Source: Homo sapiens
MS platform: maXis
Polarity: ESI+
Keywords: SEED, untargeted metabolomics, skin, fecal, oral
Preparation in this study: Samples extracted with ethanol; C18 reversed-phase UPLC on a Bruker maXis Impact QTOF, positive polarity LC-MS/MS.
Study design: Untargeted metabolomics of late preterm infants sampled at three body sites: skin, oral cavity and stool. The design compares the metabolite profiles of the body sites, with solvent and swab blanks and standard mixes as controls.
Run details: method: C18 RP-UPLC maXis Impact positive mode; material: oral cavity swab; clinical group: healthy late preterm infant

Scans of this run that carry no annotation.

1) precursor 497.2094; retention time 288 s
259.0992:100 260.1019:13 261.1150:35 262.1176:4 377.1628:5 437.1873:5 497.2091:6

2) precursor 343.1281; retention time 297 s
105.0353:8 123.0811:14 124.0894:8 129.0723:5 141.0600:8 154.0684:13 155.0746:12 156.0833:100 157.0905:36 158.0945:5 188.0732:10 204.0471:23 277.1492:11 343.1291:32

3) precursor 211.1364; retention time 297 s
77.0394:5 95.0512:12 105.0359:100 106.0395:6 149.0625:47

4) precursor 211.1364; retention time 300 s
77.0409:6 82.9912:6 95.0513:18 105.0368:100 106.0400:6 149.0622:53 150.0678:5

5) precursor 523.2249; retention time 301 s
117.0712:23 143.0878:11 157.1060:10 201.1304:24 215.0250:10 283.1386:11 332.1127:11 343.1566:17 403.1801:49 404.1829:12 463.2019:76 464.2058:18 521.3240:31 523.2252:100

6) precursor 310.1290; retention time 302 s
71.0151:12 100.0235:11 116.0186:32 118.0346:22 166.9592:100 167.9632:4 168.9553:5 184.9697:7

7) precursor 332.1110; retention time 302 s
105.0360:11 109.1033:5 120.9683:4 122.0056:4 140.0168:100 141.0169:6 149.0621:35 177.0310:83 195.0427:8 332.1088:14

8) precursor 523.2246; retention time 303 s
117.0711:20 143.0882:9 163.0797:12 201.1298:21 283.1351:10 285.0777:9 331.0683:11 343.1560:17 403.1783:33 463.2030:72 464.2079:23 520.3004:10 521.3513:36 523.2233:100

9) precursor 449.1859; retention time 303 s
125.0973:1 149.0632:1 163.0792:1 215.0259:2 233.0815:2 241.1478:1 245.1388:1 333.0995:25 334.1032:5 351.2162:1 447.2374:2 447.2769:4 449.1862:100

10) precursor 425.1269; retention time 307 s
105.0360:27 125.0997:5 133.0691:8 135.0847:5 145.0540:6 149.0166:6 149.0607:11 163.0781:44 233.0851:5 283.0291:8 301.1332:5 422.3052:6 423.2443:8 425.1268:100

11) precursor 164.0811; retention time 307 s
77.0406:17 84.9606:7 95.0513:24 96.0549:5 105.0358:100 106.0481:7 121.0307:30

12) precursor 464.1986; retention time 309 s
105.0355:15 149.0260:27 149.0625:100 150.0659:11 193.0897:6

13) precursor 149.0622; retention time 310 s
77.0401:14 95.0499:29 105.0374:100 106.0449:5 149.0629:16

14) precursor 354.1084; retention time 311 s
91.0565:27 95.0525:57 105.0365:67 131.0888:30 133.1075:28 149.0617:39 163.0750:27 179.0061:27 197.0178:49 215.0266:100 267.1229:28 313.1032:32 335.1928:24 352.2224:44

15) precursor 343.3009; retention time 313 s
105.0358:16 135.0473:4 149.0622:4 163.0788:12 183.1761:10 240.2359:100 241.2395:20

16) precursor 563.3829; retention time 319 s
125.0994:1 227.1312:1 245.1436:1 261.1136:1 323.1855:1 351.1915:1 353.0996:1 353.2015:1 373.1924:1 447.2807:2 505.3189:1 561.3474:8 563.3836:100

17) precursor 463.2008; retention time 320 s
123.0858:1 149.0635:2 155.1080:1 233.0799:3 245.0726:1 261.1111:1 289.1396:1 341.1528:1 347.1153:16 348.1194:3 402.2322:1 461.2570:3 461.2914:3 463.2009:100

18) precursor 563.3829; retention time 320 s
125.0981:1 233.0807:1 261.1141:3 277.1839:2 295.0897:1 323.0867:1 323.1867:2 327.0933:2 363.2151:2 371.2114:1 445.2656:2 447.2804:3 561.3462:15 563.3832:100

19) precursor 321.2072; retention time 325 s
105.0363:3 149.0157:4 163.0311:2 197.0116:4 201.0470:3 215.0260:8 219.0555:7 221.0809:4 237.0648:5 319.1938:11 321.2073:100

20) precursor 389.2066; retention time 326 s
140.0072:100 149.0124:34 154.0049:87 163.0097:62 182.0363:41 190.9881:23 201.0461:23 208.9999:34 210.0678:26 219.0570:52 237.0686:70 265.0628:45 306.9999:36 321.1258:52

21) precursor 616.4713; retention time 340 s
117.0925:24 175.1345:19 261.1130:86 379.1193:44 381.1355:31 393.9751:25 413.9776:18 415.9718:22 455.9907:23 475.9942:25 477.9946:52 540.0105:100 558.0226:37 613.3466:15

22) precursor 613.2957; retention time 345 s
149.0615:8 227.1308:35 245.0725:12 263.0831:20 301.0992:26 387.1701:9 425.1877:100 426.1920:18 453.1852:26 455.1986:18 471.1941:18 611.2710:13 611.3482:14 613.2954:82

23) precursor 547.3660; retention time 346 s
173.1341:11 209.0736:11 215.0269:11 233.0764:14 261.1127:11 335.2195:11 337.1063:48 337.2369:11 338.1119:20 339.1824:11 429.2654:12 431.2802:21 544.3322:11 545.3522:100

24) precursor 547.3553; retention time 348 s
149.0627:2 163.0776:5 233.0802:8 261.1127:9 335.2217:3 337.1093:12 337.2301:3 338.1118:5 429.2662:5 431.2806:6 489.3162:3 545.2780:4 545.3514:23 547.3583:100

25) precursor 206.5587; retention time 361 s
77.0402:7 95.0502:38 96.0539:4 105.0359:100 106.0384:12 117.0036:6 149.0641:7 150.9848:28 151.9892:8 160.9922:12 168.9956:14 179.0035:25 197.0139:34

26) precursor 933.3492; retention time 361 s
469.0507:8 619.2291:100 620.2322:35 621.2310:11 637.2397:10

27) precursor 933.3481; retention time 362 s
469.0506:8 619.2289:100 620.2328:34 621.2301:11 637.2393:10

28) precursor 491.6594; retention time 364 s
105.0347:45 149.0610:70 150.0643:7 197.0132:7 215.0240:13 267.0565:6 285.0662:10 334.0990:100 335.1023:11 371.0828:14 389.0931:10 475.1101:29 476.1134:8

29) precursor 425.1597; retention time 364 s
105.0338:14 107.0882:3 131.0850:3 149.0611:30 150.0638:6 154.9340:5 172.9455:8 180.9932:5 190.9552:6 334.0989:4 341.1316:8 359.1417:4 423.2794:3 425.1599:100

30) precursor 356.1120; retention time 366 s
105.0344:55 149.0609:100 197.0135:6 215.0234:13 267.0565:5 285.0652:6 311.0830:5
